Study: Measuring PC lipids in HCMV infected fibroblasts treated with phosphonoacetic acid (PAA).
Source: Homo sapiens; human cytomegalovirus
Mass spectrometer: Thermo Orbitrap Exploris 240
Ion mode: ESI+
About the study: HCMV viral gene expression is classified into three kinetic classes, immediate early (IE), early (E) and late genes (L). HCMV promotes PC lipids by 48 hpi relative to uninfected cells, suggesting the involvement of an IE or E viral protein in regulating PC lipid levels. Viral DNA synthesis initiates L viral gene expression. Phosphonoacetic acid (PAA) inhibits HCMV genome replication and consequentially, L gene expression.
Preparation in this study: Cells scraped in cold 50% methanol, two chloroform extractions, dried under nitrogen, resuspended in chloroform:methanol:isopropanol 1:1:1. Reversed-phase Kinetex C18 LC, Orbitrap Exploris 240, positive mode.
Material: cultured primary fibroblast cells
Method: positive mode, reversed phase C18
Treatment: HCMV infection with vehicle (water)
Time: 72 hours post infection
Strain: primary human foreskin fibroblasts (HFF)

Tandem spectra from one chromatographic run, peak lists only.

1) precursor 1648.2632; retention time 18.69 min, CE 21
- 202.0900 (100)
- 207.2774 (67)
- 285.3883 (72)
- 367.3929 (90)
- 369.3729 (67)
- 481.0677 (68)
- 575.6291 (77)
- 1020.3646 (80)
- 1381.6061 (72)
- 1405.7646 (81)

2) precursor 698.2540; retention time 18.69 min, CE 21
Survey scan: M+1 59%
- 124.8586 (24)
- 149.0450 (32)
- 221.0847 (49)
- 228.1259 (26)
- 239.0947 (34)
- 295.1035 (47)
- 299.0619 (25)
- 369.1209 (49)
- 510.4834 (23)
- 698.2549 (100)

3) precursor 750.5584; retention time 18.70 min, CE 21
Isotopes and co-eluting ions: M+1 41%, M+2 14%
- 88.1120 (100)
- 750.5580 (57)

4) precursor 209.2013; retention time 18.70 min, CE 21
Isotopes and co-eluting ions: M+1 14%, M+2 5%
- 149.0233 (4)
- 167.0338 (1)
- 209.2010 (100)

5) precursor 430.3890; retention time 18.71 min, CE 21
- 60.0808 (30)
- 78.9964 (7)
- 158.9640 (100)
- 171.1736 (8)
- 177.9529 (7)
- 288.8533 (9)
- 430.3879 (10)

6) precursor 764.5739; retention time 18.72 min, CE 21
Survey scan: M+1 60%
- 102.1276 (100)
- 764.5738 (35)

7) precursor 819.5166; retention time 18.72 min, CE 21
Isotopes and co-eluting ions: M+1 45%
- 90.9029 (90)
- 156.1749 (98)
- 352.0912 (82)
- 645.4992 (100)
- 675.7360 (76)
- 708.4427 (82)
- 800.9024 (81)

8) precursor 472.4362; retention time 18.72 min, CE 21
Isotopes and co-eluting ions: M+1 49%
- 68.0535 (36)
- 102.1277 (100)
- 177.0475 (33)
- 279.1279 (39)

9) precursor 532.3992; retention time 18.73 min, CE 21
- 73.9425 (24)
- 76.0530 (23)
- 106.8573 (24)
- 142.1227 (100)
- 153.1627 (26)
- 220.8941 (21)
- 452.0548 (26)
- 510.1167 (25)

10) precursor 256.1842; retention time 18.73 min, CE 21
- 125.1072 (1)
- 194.0094 (4)
- 256.1841 (100)

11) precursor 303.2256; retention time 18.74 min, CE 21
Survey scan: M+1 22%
- 53.4936 (8)
- 66.8582 (7)
- 77.3820 (8)
- 80.7861 (7)
- 88.1121 (10)
- 102.1277 (100)
- 103.3976 (7)
- 114.4865 (8)
- 131.1733 (6)
- 191.5205 (7)

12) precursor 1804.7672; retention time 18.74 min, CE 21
- 163.8621 (88)
- 179.4886 (95)
- 314.0741 (100)
- 376.7951 (94)
- 730.6765 (92)
- 868.4987 (91)

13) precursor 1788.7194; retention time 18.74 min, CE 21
- 163.5164 (59)
- 200.9258 (56)
- 202.0899 (100)
- 224.2753 (57)
- 271.8126 (59)
- 505.4954 (61)
- 526.4799 (57)
- 558.1149 (60)
- 984.8632 (56)
- 1138.4318 (62)

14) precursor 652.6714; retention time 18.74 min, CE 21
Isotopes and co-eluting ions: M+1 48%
- 88.1121 (100)
- 378.0629 (7)
- 441.9467 (6)
- 565.5646 (8)
- 608.9789 (7)
- 652.6725 (37)

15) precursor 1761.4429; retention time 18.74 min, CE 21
- 365.8431 (85)
- 428.3289 (77)
- 594.2203 (78)
- 727.6320 (93)
- 897.0780 (86)
- 1195.6185 (79)
- 1270.8165 (80)
- 1609.5995 (84)
- 1637.7438 (100)

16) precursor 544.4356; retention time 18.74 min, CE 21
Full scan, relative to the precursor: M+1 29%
- 75.8767 (44)
- 87.8946 (36)
- 113.1153 (35)
- 113.1206 (37)
- 145.8592 (37)
- 145.9354 (41)
- 167.9933 (37)
- 227.0834 (100)
- 434.6791 (38)

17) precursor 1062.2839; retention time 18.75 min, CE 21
- 169.2140 (84)
- 296.7442 (100)
- 546.0828 (89)
- 596.3261 (99)
- 725.0973 (92)

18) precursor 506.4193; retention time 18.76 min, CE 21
- 64.9557 (64)
- 90.1142 (55)
- 116.1070 (100)
- 157.9746 (54)
- 417.6983 (61)

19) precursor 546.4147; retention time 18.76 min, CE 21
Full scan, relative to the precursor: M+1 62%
- 120.8812 (30)
- 156.1385 (100)
- 194.8993 (26)
- 203.2391 (26)
- 229.0810 (32)
- 494.1752 (29)

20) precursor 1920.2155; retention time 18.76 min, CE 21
- 189.6452 (67)
- 704.7805 (84)
- 710.6780 (69)
- 762.0649 (78)
- 1219.4377 (76)
- 1282.8151 (78)
- 1430.5369 (100)
- 1533.9913 (79)
- 1727.9319 (85)
- 1775.9426 (68)

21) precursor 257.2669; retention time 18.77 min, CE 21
- 88.0758 (1)
- 102.9321 (1)
- 195.0125 (2)
- 203.0859 (4)
- 223.8966 (1)
- 226.9732 (1)
- 257.2668 (100)

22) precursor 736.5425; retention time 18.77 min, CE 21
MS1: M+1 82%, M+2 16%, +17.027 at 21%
- 102.1278 (3)
- 177.0643 (4)
- 399.2607 (3)
- 442.7138 (3)
- 495.2682 (6)
- 551.3273 (9)
- 577.3395 (3)
- 607.3920 (18)
- 663.4539 (13)
- 736.5427 (100)

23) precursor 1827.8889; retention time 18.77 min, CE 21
- 172.6325 (82)
- 374.4603 (100)
- 545.0128 (81)
- 554.7648 (75)
- 692.0464 (79)
- 1181.5070 (95)

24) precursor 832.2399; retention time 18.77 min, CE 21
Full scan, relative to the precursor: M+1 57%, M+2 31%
- 149.0451 (6)
- 221.0842 (9)
- 225.0438 (5)
- 239.0953 (6)
- 281.0513 (10)
- 299.0628 (11)
- 355.0702 (48)
- 467.4941 (5)
- 661.0643 (5)
- 832.2405 (100)

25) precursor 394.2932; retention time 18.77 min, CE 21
- 51.0329 (43)
- 57.0700 (40)
- 86.9186 (44)
- 139.9323 (42)
- 149.0233 (43)
- 150.0271 (53)
- 151.0283 (100)
- 209.1180 (80)
- 315.3470 (44)
- 394.2981 (74)

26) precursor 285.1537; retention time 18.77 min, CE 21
- 61.9743 (8)
- 85.9093 (8)
- 116.9661 (24)
- 159.0130 (39)
- 199.0453 (11)
- 201.0603 (37)
- 241.0912 (19)
- 243.1069 (66)
- 274.7679 (9)
- 285.1535 (100)

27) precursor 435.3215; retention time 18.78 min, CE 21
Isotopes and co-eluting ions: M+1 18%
- 98.9842 (24)
- 100.0951 (24)
- 102.0242 (27)
- 184.8752 (24)
- 242.9874 (24)
- 435.3242 (100)

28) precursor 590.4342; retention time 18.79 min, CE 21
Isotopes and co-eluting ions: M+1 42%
- 102.1278 (100)
- 237.9907 (13)
- 274.7251 (12)
- 485.9959 (12)
- 508.0735 (13)
- 590.4303 (40)

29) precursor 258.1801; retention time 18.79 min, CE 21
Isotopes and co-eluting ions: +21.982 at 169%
- 56.9682 (3)
- 67.0676 (3)
- 145.0809 (3)
- 196.0045 (5)
- 198.1836 (4)
- 258.1793 (100)

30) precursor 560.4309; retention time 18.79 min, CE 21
- 66.7015 (42)
- 77.3743 (40)
- 81.4752 (43)
- 102.1679 (48)
- 126.2516 (45)
- 147.1917 (42)
- 170.1541 (100)
- 226.5221 (47)
- 295.9752 (45)
- 382.6458 (44)

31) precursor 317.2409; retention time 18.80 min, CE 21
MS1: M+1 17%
- 80.9786 (6)
- 102.1277 (100)
- 159.0829 (7)
- 161.9049 (6)
- 204.8861 (7)
- 229.7509 (6)
- 262.3232 (6)

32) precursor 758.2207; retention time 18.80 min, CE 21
- 149.0450 (8)
- 221.0842 (7)
- 281.0510 (15)
- 299.0616 (33)
- 355.0710 (14)
- 359.0289 (12)
- 415.0366 (20)
- 429.0887 (13)
- 503.1070 (8)
- 758.2209 (100)

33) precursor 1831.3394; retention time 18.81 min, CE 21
- 187.3777 (91)
- 192.0576 (86)
- 249.0570 (82)
- 363.3396 (89)
- 454.3896 (97)
- 1099.4337 (88)
- 1277.2048 (100)
- 1436.2874 (89)

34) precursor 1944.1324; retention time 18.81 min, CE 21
- 210.9488 (100)
- 212.1546 (80)
- 217.8666 (76)
- 224.4179 (87)
- 225.1939 (83)
- 252.2221 (81)
- 293.9900 (85)
- 330.5189 (81)
- 345.8623 (89)
- 435.5032 (99)

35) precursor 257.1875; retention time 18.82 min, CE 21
- 59.8924 (1)
- 195.0125 (3)
- 196.0053 (1)
- 227.9533 (1)
- 257.1873 (100)

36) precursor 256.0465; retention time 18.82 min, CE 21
- 125.1076 (9)
- 194.0094 (72)
- 256.0462 (100)

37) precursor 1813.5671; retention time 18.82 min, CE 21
- 166.1885 (80)
- 179.0942 (84)
- 193.5142 (91)
- 249.7494 (79)
- 591.5042 (80)
- 1322.3649 (100)

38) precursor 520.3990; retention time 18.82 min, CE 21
- 59.8926 (71)
- 78.9891 (61)
- 92.0262 (66)
- 102.1276 (100)
- 116.1206 (61)
- 181.9229 (58)
- 203.9299 (86)
- 303.1852 (71)

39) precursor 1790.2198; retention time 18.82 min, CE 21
- 193.0956 (88)
- 216.3129 (84)
- 227.1599 (81)
- 428.1456 (88)
- 587.7738 (90)
- 702.0430 (94)
- 764.5541 (100)
- 791.2480 (99)

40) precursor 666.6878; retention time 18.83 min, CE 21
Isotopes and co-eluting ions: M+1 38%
- 102.1277 (100)
- 170.9950 (5)
- 301.3276 (6)
- 305.0873 (7)
- 346.7204 (7)
- 565.5665 (18)
- 666.6880 (18)

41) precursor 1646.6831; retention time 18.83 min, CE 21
- 152.7033 (80)
- 163.4157 (81)
- 185.0576 (76)
- 207.4033 (97)
- 226.0964 (89)
- 314.7620 (85)
- 336.1646 (80)
- 393.4238 (80)
- 397.2237 (82)
- 801.0722 (100)

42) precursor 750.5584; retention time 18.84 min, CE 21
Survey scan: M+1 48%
- 88.1120 (100)
- 750.5582 (54)

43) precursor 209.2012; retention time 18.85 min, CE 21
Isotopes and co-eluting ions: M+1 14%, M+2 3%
- 149.0233 (4)
- 167.0339 (1)
- 209.2010 (100)

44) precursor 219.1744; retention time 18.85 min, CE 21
- 51.0504 (2)
- 96.0654 (2)
- 102.1261 (2)
- 135.0572 (2)
- 164.9826 (3)
- 174.8721 (2)
- 208.0592 (2)
- 219.1743 (100)

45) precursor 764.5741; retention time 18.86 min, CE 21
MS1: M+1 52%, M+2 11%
- 102.1277 (100)
- 764.5740 (33)

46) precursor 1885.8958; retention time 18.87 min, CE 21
- 242.9711 (89)
- 306.0217 (75)
- 463.7208 (74)
- 595.7425 (71)
- 697.2866 (75)
- 730.2845 (70)
- 844.1038 (78)
- 968.8771 (100)
- 1142.5967 (87)
- 1307.7351 (89)

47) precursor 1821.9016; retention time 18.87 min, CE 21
- 180.0406 (83)
- 245.7549 (83)
- 262.6801 (85)
- 565.3198 (100)
- 603.5916 (83)
- 826.9333 (81)
- 845.4550 (81)
- 1022.4789 (80)
- 1024.2777 (81)
- 1309.3290 (81)

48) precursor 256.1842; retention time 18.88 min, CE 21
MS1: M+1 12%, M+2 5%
- 125.1072 (1)
- 194.0094 (4)
- 256.1841 (100)

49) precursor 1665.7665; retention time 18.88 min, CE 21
- 162.0280 (87)
- 184.6575 (93)
- 206.6479 (100)
- 241.7402 (85)
- 247.4322 (87)
- 277.7758 (80)
- 279.0306 (92)
- 308.2218 (83)
- 1026.1624 (85)
- 1435.7739 (89)

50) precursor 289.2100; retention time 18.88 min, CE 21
- 88.1120 (100)
- 109.1040 (11)
- 157.1645 (12)
- 241.0327 (14)

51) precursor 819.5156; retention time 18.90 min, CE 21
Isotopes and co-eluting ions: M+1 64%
- 90.9843 (56)
- 156.1748 (100)
- 360.1049 (54)
- 537.4003 (51)

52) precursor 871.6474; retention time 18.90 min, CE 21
- 125.9388 (9)
- 209.2014 (100)
- 366.2549 (9)
- 441.7504 (9)
- 497.4556 (10)
- 498.6574 (9)
- 673.9466 (9)
- 870.0701 (9)

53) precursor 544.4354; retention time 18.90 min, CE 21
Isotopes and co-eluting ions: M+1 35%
- 88.1121 (68)
- 101.8951 (70)
- 101.9659 (60)
- 154.1589 (63)
- 223.8023 (65)
- 227.0833 (100)
- 265.2736 (62)
- 438.3761 (65)
- 497.6045 (65)

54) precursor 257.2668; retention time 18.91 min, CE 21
- 195.0125 (3)
- 196.0054 (2)
- 215.9681 (1)
- 257.2669 (100)

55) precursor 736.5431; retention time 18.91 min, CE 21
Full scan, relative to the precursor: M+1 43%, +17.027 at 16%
- 189.2347 (3)
- 261.7286 (3)
- 270.1127 (3)
- 289.9019 (3)
- 495.2658 (3)
- 551.3287 (8)
- 607.3909 (11)
- 663.4521 (10)
- 668.1776 (3)
- 736.5422 (100)

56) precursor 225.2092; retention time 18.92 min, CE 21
- 88.1122 (21)
- 100.1121 (100)
- 102.1277 (76)
- 207.1845 (8)

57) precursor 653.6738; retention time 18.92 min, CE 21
- 88.1121 (100)
- 473.1111 (17)
- 497.2428 (17)
- 497.3286 (16)
- 533.7997 (17)
- 566.5703 (17)
- 589.6093 (16)
- 653.6733 (50)

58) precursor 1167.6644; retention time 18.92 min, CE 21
- 197.0471 (84)
- 291.9293 (100)
- 881.8643 (99)
- 1124.1086 (92)

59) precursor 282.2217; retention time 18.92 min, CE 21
- 93.9099 (4)
- 126.1000 (4)
- 128.0246 (4)
- 191.0387 (4)
- 282.2219 (100)

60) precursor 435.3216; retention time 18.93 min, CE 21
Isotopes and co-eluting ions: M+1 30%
- 62.0083 (20)
- 90.0253 (24)
- 153.9627 (22)
- 435.3259 (100)

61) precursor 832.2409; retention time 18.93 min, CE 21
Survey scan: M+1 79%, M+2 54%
- 88.8787 (6)
- 170.1544 (7)
- 221.0847 (7)
- 239.0949 (10)
- 281.0520 (8)
- 299.0620 (12)
- 355.0693 (37)
- 359.0295 (7)
- 415.0372 (12)
- 832.2386 (100)

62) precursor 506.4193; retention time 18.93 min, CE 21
- 80.0075 (36)
- 116.1071 (100)
- 148.9054 (39)
- 211.1394 (36)
- 274.1030 (39)
- 276.2210 (39)

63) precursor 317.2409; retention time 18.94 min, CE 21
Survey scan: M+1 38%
- 52.9652 (8)
- 62.0379 (8)
- 75.0612 (8)
- 102.1277 (100)
- 134.9375 (9)
- 263.8633 (8)

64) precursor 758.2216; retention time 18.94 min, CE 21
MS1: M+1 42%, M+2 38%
- 149.0448 (13)
- 281.0511 (10)
- 299.0617 (30)
- 341.0183 (11)
- 355.0695 (11)
- 359.0284 (11)
- 415.0364 (16)
- 429.0891 (11)
- 503.1071 (11)
- 758.2216 (100)

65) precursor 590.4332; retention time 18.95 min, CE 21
- 70.9106 (16)
- 102.1278 (100)
- 135.0988 (15)
- 195.7866 (16)
- 232.9988 (15)
- 255.2913 (17)
- 368.1228 (15)
- 446.3299 (16)
- 590.4346 (25)

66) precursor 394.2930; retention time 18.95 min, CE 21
- 71.0855 (38)
- 99.9434 (39)
- 149.0233 (46)
- 150.0272 (53)
- 209.1171 (100)
- 229.8081 (38)
- 268.7998 (44)
- 394.2965 (45)

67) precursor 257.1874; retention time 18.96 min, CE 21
- 51.0733 (1)
- 60.9757 (1)
- 194.0098 (1)
- 195.0125 (3)
- 196.0047 (2)
- 198.8511 (1)
- 257.1874 (100)

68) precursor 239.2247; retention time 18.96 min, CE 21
- 102.1277 (100)
- 134.1366 (7)
- 140.8365 (8)
- 177.8102 (7)
- 181.1232 (8)
- 223.9271 (7)
- 225.9924 (9)

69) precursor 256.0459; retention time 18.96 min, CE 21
- 125.1072 (10)
- 194.0093 (64)
- 256.0460 (100)

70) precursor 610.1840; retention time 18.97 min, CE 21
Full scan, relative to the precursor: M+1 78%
- 142.9551 (9)
- 221.0840 (10)
- 306.0942 (10)
- 355.0700 (83)
- 537.5351 (17)
- 610.1844 (100)

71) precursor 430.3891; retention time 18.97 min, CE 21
- 60.0808 (21)
- 64.9774 (8)
- 75.0528 (5)
- 158.9640 (100)
- 163.8346 (6)
- 285.9027 (7)
- 299.8201 (6)
- 430.3893 (12)

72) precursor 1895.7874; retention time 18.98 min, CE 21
- 152.1351 (86)
- 165.2318 (82)
- 182.7400 (84)
- 209.2900 (93)
- 250.7277 (98)
- 347.0914 (98)
- 814.3467 (94)
- 930.3160 (100)
- 1051.5533 (97)
- 1086.7355 (97)

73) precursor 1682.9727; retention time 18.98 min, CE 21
- 152.5731 (75)
- 177.5885 (78)
- 208.3961 (92)
- 277.7680 (88)
- 314.8319 (81)
- 402.4450 (84)
- 472.5814 (81)
- 483.7018 (91)
- 714.9587 (100)
- 1366.2872 (85)

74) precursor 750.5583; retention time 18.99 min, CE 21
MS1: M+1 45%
- 88.1120 (100)
- 750.5582 (57)

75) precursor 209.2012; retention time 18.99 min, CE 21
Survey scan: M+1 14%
- 149.0233 (4)
- 167.0337 (1)
- 209.2010 (100)

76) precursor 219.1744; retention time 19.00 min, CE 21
- 97.0071 (2)
- 219.1741 (100)

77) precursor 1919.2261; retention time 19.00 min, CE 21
- 240.0866 (97)
- 251.8986 (87)
- 931.4857 (99)
- 1245.6042 (100)

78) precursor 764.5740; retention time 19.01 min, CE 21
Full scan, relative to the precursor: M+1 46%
- 102.1276 (100)
- 764.5738 (36)

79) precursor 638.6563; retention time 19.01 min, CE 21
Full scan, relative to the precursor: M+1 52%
- 95.1141 (10)
- 102.1277 (100)
- 103.1311 (18)
- 177.0767 (11)
- 294.0960 (13)
- 531.0709 (14)
- 538.5378 (17)
- 546.7811 (11)
- 566.5732 (18)
- 594.4286 (12)

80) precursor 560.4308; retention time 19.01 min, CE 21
- 138.9776 (36)
- 158.9639 (40)
- 170.1541 (100)
- 345.0318 (39)
- 505.0901 (39)
- 518.4509 (44)

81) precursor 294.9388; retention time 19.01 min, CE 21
- 85.0284 (38)
- 106.0173 (29)
- 158.9641 (100)
- 221.1177 (57)
- 282.0683 (34)

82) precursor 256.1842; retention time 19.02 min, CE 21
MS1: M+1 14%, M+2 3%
- 88.0756 (1)
- 125.1073 (1)
- 194.0094 (3)
- 256.1841 (100)

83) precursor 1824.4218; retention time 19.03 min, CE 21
- 154.5759 (83)
- 424.7945 (100)
- 465.9581 (88)
- 533.7458 (84)
- 612.8109 (83)

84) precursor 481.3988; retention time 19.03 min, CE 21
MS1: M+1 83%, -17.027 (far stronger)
- 88.1121 (16)
- 158.9642 (13)
- 318.7924 (23)
- 363.7901 (100)
- 376.8669 (10)
- 381.8000 (34)
- 420.2712 (9)
- 422.8395 (40)

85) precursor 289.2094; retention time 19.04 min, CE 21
- 53.9212 (9)
- 54.9631 (11)
- 88.1120 (100)
- 102.1212 (10)
- 106.8829 (8)
- 138.9588 (9)
- 164.7962 (10)

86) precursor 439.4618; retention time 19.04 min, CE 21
- 70.0263 (89)
- 87.1187 (97)
- 108.0418 (88)
- 337.0823 (100)
- 427.5005 (90)

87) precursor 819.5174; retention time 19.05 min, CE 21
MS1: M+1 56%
- 87.0327 (58)
- 96.9285 (54)
- 102.1277 (77)
- 156.1748 (100)
- 164.1053 (56)
- 444.4655 (63)
- 586.2047 (54)
- 715.6611 (56)

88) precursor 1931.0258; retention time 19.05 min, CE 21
- 151.1896 (19)
- 203.0853 (100)
- 253.5316 (18)
- 333.8886 (16)
- 338.8773 (18)
- 422.3581 (20)
- 436.8987 (22)
- 476.8634 (18)
- 511.8208 (18)
- 604.2625 (22)

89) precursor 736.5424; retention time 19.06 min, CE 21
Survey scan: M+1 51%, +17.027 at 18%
- 122.9323 (3)
- 137.8904 (4)
- 310.7028 (4)
- 431.9510 (3)
- 490.4318 (3)
- 495.2632 (5)
- 551.3286 (11)
- 607.3918 (11)
- 663.4539 (17)
- 736.5424 (100)

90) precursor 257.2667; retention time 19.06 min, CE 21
- 88.0761 (1)
- 195.0126 (2)
- 196.0059 (1)
- 202.0663 (1)
- 257.2670 (100)

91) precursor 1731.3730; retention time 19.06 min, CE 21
- 154.0662 (79)
- 219.5128 (82)
- 388.2569 (84)
- 504.1108 (79)
- 595.2199 (79)
- 637.2832 (100)
- 1152.6307 (80)
- 1235.8402 (98)
- 1285.6826 (81)

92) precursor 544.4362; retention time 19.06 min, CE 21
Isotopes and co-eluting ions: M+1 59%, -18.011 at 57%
- 70.9218 (63)
- 74.0133 (54)
- 75.9910 (61)
- 104.1113 (59)
- 158.9640 (67)
- 216.9653 (64)
- 221.8553 (62)
- 227.0836 (100)
- 340.8107 (57)
- 440.4818 (57)

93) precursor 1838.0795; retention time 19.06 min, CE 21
- 159.9079 (86)
- 168.0130 (89)
- 169.2064 (91)
- 205.5918 (76)
- 227.2260 (100)
- 358.3205 (94)
- 466.3823 (85)
- 745.9921 (83)
- 958.0780 (98)

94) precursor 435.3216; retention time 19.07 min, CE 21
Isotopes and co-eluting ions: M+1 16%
- 86.9631 (35)
- 125.1113 (35)
- 201.0917 (37)
- 204.1792 (39)
- 283.2561 (38)
- 435.3260 (100)

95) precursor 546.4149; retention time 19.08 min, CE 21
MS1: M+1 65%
- 60.0530 (48)
- 97.1286 (51)
- 156.1383 (100)
- 158.9640 (60)
- 223.8583 (47)
- 520.5978 (50)
- 534.4053 (45)

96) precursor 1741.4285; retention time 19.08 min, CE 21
- 166.1424 (70)
- 252.2563 (91)
- 418.5289 (86)
- 437.7424 (75)
- 625.0301 (100)
- 953.1564 (78)

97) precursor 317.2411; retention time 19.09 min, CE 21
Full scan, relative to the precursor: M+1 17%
- 52.0666 (9)
- 102.1276 (100)
- 134.0154 (9)
- 134.0825 (9)
- 266.0845 (9)
- 275.7880 (8)

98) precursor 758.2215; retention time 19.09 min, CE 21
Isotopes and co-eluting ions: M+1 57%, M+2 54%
- 149.0449 (8)
- 281.0509 (18)
- 299.0621 (31)
- 341.0176 (6)
- 355.0702 (12)
- 359.0279 (17)
- 415.0373 (13)
- 429.0886 (12)
- 503.1066 (10)
- 758.2216 (100)

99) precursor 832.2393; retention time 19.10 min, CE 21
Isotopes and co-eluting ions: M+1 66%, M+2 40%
- 147.9876 (7)
- 153.9330 (5)
- 221.0846 (12)
- 281.0507 (11)
- 299.0620 (16)
- 328.9618 (6)
- 355.0706 (54)
- 359.0272 (9)
- 832.2394 (100)

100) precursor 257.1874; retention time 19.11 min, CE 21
- 118.0982 (1)
- 194.0087 (1)
- 195.0128 (2)
- 196.0054 (1)
- 228.0441 (1)
- 241.9005 (1)
- 242.0461 (1)
- 257.1875 (100)

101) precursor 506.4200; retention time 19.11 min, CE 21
- 79.0808 (51)
- 92.9993 (47)
- 102.1278 (67)
- 116.1070 (100)
- 212.0209 (52)
- 471.2425 (46)

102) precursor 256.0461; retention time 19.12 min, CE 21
- 194.0092 (65)
- 256.0460 (100)

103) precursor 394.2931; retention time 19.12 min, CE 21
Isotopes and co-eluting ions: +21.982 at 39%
- 53.0373 (45)
- 99.0369 (42)
- 110.8463 (43)
- 123.8782 (39)
- 151.0282 (50)
- 209.1173 (100)
- 394.2966 (63)

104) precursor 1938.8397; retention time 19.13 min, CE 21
- 266.9548 (93)
- 286.0241 (91)
- 518.2292 (83)
- 670.2859 (86)
- 861.3354 (95)
- 880.7375 (90)
- 926.5793 (94)
- 1237.5116 (90)
- 1304.2921 (90)
- 1387.5078 (100)

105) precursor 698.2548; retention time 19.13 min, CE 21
- 102.1278 (31)
- 172.2227 (22)
- 194.8288 (24)
- 221.0842 (57)
- 239.0943 (40)
- 295.1037 (60)
- 299.0623 (23)
- 369.1208 (47)
- 642.0024 (22)
- 698.2532 (100)

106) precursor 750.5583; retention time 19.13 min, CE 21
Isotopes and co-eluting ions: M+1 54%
- 88.1120 (100)
- 750.5582 (59)

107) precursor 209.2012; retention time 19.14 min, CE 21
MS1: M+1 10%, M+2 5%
- 149.0233 (4)
- 167.0340 (1)
- 209.2010 (100)

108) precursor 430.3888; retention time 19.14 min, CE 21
- 60.0809 (24)
- 64.9775 (13)
- 73.0471 (7)
- 93.9083 (7)
- 98.9839 (10)
- 158.9640 (100)
- 237.7447 (7)
- 430.3878 (9)

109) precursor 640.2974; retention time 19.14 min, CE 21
- 75.7672 (12)
- 87.7466 (13)
- 94.4246 (13)
- 102.1276 (100)
- 129.5583 (13)
- 137.6300 (13)
- 156.4141 (14)
- 172.5754 (13)
- 507.5535 (13)
- 538.5390 (14)

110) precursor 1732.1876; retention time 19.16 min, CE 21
- 164.2642 (69)
- 216.2299 (100)
- 312.1780 (87)
- 396.4824 (78)
- 431.3326 (77)
- 443.4943 (75)
- 481.1440 (75)
- 1102.6423 (97)
- 1483.0563 (82)
- 1499.4561 (85)

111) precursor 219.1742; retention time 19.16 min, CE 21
- 124.8438 (2)
- 158.8981 (2)
- 161.8646 (2)
- 219.1742 (100)

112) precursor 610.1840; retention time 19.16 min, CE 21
- 75.9119 (11)
- 104.0990 (12)
- 124.0931 (11)
- 147.9023 (11)
- 149.0449 (12)
- 299.0609 (15)
- 355.0694 (78)
- 517.8966 (10)
- 537.5373 (18)
- 610.1825 (100)

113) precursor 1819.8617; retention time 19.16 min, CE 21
- 170.4552 (85)
- 182.4718 (83)
- 261.8137 (86)
- 467.2713 (83)
- 592.1972 (83)
- 937.2198 (92)
- 1231.3986 (100)

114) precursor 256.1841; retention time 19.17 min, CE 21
- 125.1074 (1)
- 194.0093 (4)
- 256.1840 (100)

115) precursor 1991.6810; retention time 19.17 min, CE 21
- 184.9586 (100)
- 295.5324 (84)
- 356.8158 (91)
- 423.8436 (94)
- 676.1917 (83)
- 690.0554 (94)

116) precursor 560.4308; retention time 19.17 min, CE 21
- 118.0621 (51)
- 155.8085 (52)
- 158.9639 (56)
- 170.1545 (100)
- 250.7829 (63)
- 251.0561 (52)
- 266.2801 (53)
- 277.7705 (56)
- 489.8399 (54)

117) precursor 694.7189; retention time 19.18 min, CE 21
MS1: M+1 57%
- 75.8869 (21)
- 102.1277 (100)
- 158.9638 (19)
- 206.1551 (20)
- 249.7256 (21)
- 259.0053 (22)
- 336.4087 (22)
- 694.7173 (25)

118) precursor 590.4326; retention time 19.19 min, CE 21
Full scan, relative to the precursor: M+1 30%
- 102.1276 (100)
- 315.6987 (14)
- 339.7373 (14)
- 453.9649 (17)
- 590.4299 (21)
